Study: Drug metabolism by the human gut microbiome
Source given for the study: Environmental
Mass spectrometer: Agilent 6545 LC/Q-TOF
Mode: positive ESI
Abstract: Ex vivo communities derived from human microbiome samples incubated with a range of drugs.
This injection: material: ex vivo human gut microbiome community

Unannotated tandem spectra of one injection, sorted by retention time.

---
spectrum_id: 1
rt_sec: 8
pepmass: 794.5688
mz: [121.852,131.070,131.094,177.117,177.137,207.790,255.145,277.934,279.825,289.219,296.821,376.444,439.198,492.547,511.380,517.370,528.418,606.293,764.771,794.558,794.581]
height: [8,100,4,41,7,16,20,4,4,7,5,7,7,5,5,9,8,8,2,54,17]

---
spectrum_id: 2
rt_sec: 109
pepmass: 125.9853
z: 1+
mz: [100.958,102.941,103.092]
height: [100,17,10]

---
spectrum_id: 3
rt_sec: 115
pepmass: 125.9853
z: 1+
mz: [100.954,100.962,112.098,112.105,112.114,112.121]
height: [33,6,100,44,13,7]

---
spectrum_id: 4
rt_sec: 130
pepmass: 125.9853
mz: [100.074,100.084]
height: [100,16]

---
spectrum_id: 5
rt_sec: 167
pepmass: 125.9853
mz: [100.957,100.968]
height: [100,51]

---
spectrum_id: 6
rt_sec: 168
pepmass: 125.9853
mz: [108.043,108.053,108.064,108.090]
height: [100,29,7,3]

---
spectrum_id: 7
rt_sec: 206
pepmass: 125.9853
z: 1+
mz: [116.930,116.943,122.501]
height: [100,24,13]

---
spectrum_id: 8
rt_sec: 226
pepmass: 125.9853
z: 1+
mz: [100.073,105.539,107.454,112.188,112.246,122.315]
height: [15,2,12,100,3,33]

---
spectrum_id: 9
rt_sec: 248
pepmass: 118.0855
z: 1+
mz: [100.114,102.057,118.087]
height: [8,1,100]

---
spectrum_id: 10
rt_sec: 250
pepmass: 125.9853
mz: [111.053,111.065]
height: [100,18]

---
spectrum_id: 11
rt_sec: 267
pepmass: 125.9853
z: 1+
mz: [101.637]
height: [100]

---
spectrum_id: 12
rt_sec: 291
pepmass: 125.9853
mz: [109.048,109.070,122.159,122.951]
height: [100,10,5,22]

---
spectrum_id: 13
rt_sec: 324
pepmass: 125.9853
mz: [100.261,100.934,105.254,110.174,110.185]
height: [4,44,13,100,32]

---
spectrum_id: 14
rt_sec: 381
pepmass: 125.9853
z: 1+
mz: [100.957]
height: [100]

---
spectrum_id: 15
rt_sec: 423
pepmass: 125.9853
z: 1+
mz: [100.959,100.968,100.997,106.667,110.194,112.261]
height: [100,36,3,4,10,7]

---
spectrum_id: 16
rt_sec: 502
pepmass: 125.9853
mz: [115.034,119.490]
height: [100,94]

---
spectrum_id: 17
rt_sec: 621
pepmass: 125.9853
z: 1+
mz: [100.952,100.958,100.976,111.101,111.110,111.117,112.098]
height: [38,100,16,17,10,3,46]

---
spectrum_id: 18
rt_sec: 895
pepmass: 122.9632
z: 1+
mz: [109.943,109.973,110.947,116.913,116.936,116.966,122.965]
height: [100,2,4,27,2,1,39]

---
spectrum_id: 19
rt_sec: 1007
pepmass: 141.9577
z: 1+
mz: [100.931,100.942,100.956,100.964,101.001,101.938,102.002,102.012,102.024,102.933,102.996,103.956,104.009,104.038,104.054,113.961,114.965,126.874,126.899,126.968,132.156]
height: [36,5,3,3,2,2,4,12,2,2,3,3,100,2,1,1,2,2,1,3,2]
